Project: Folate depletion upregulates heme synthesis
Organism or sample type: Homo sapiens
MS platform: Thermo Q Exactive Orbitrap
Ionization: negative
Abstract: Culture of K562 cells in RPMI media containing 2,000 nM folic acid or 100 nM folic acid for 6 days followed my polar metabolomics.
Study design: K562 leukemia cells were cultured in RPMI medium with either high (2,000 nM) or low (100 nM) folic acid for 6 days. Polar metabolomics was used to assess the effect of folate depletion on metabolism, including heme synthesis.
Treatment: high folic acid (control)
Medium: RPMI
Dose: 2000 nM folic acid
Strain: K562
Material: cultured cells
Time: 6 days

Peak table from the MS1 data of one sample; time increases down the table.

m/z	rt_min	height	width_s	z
379.032	11.10	1.5e5	17	1
344.026	11.10	1.3e5	17	-
135.071	11.10	1.2e5	24	-
527.065	11.10	1.2e5	13	1
437.018	11.10	1.1e5	16	-
285.025	11.10	9.5e4	37	-
328.937	11.10	8.2e4	23	-
279.052	11.12	1.3e5	24	-
394.015	11.13	4.3e5	29	-
135.034	11.13	3.1e5	15	-
203.020	11.13	2.9e5	15	-
704.987	11.13	2.5e5	13	-
74.025	11.13	2.3e5	15	-
144.030	11.13	2.1e5	13	-
422.992	11.13	2.1e5	18	-
348.038	11.13	1.9e5	12	1
112.051	11.13	1.4e5	167	-
423.046	11.13	1.2e5	9	-
479.108	11.13	1.2e5	25	1
307.048	11.13	1.1e5	23	-
186.514	11.13	1.1e5	15	-
425.998	11.15	9.6e4	10	-
132.030	11.17	7.9e5	17	1
742.071	11.17	5.2e5	15	1
362.017	11.17	5.1e5	9	1
105.038	11.17	3.6e5	11	-
198.001	11.17	3.3e5	13	-
350.041	11.17	3.2e5	29	-
289.115	11.17	3.2e5	11	1
135.025	11.17	2.4e5	15	-
188.020	11.17	2.4e5	13	-
189.052	11.17	2.3e5	15	-
536.068	11.17	1.9e5	13	1
353.047	11.17	1.8e5	9	-
361.033	11.17	1.7e5	5	-
320.044	11.17	1.5e5	13	-
243.025	11.17	1.4e5	12	-
307.031	11.17	1.3e5	30	-
100.040	11.17	1.2e5	15	-
273.996	11.17	1.2e5	7	-
361.020	11.17	1.1e5	10	-
362.050	11.17	1.1e5	8	-
552.064	11.17	1.1e5	31	-
231.977	11.17	8.5e4	10	-
375.029	11.17	8.5e4	9	-
121.041	11.17	8.4e4	41	-
276.053	11.17	7.7e4	12	-
310.988	11.19	1.4e5	30	-
318.027	11.19	8.7e4	11	-
620.022	11.19	8.4e4	13	1
112.988	11.21	7.0e5	13	-
309.506	11.21	2.0e5	13	-
103.051	11.21	1.8e5	13	-
500.068	11.21	1.3e5	16	1
261.073	11.21	9.6e4	10	-
221.030	11.24	4.6e5	14	-
173.009	11.24	4.2e5	20	-
113.996	11.24	2.5e5	11	-
245.030	11.24	2.2e5	13	1
437.037	11.24	1.3e5	12	1
522.054	11.24	1.1e5	14	1
436.051	11.24	1.0e5	10	-
234.061	11.24	8.2e4	11	-
306.046	11.28	7.5e5	14	-
175.036	11.28	5.2e5	13	-
114.019	11.28	3.4e5	17	-
78.959	11.28	3.3e5	13	-
467.044	11.28	2.9e5	11	1
247.046	11.28	2.0e5	10	-
177.040	11.28	1.9e5	15	-
349.054	11.28	1.9e5	22	-
135.036	11.28	1.8e5	30	-
352.041	11.28	1.5e5	29	-
289.020	11.28	1.5e5	16	-
233.030	11.28	1.4e5	16	-
151.038	11.28	1.3e5	11	-
199.001	11.28	1.3e5	13	-
130.033	11.28	1.3e5	11	-
239.003	11.28	1.2e5	40	-
431.047	11.28	1.0e5	13	-
135.038	11.28	9.8e4	26	-
399.997	11.28	9.5e4	11	-
519.051	11.28	9.0e4	8	-
263.040	11.28	8.9e4	34	-
251.040	11.30	1.4e5	15	-
563.113	11.30	7.8e4	9	1
373.100	11.31	4.3e5	12	1
341.015	11.31	3.6e5	12	1
400.993	11.31	3.5e5	11	1
489.076	11.31	2.9e5	10	1
118.998	11.31	2.7e5	9	-
362.997	11.31	2.4e5	9	-
455.094	11.31	2.1e5	14	1
445.015	11.31	1.7e5	10	-
281.051	11.31	1.3e5	14	-
141.019	11.31	1.2e5	20	-
146.046	11.31	1.1e5	17	-
226.942	11.31	9.6e4	9	-
513.052	11.31	9.5e4	16	1
325.065	11.31	8.8e4	10	-
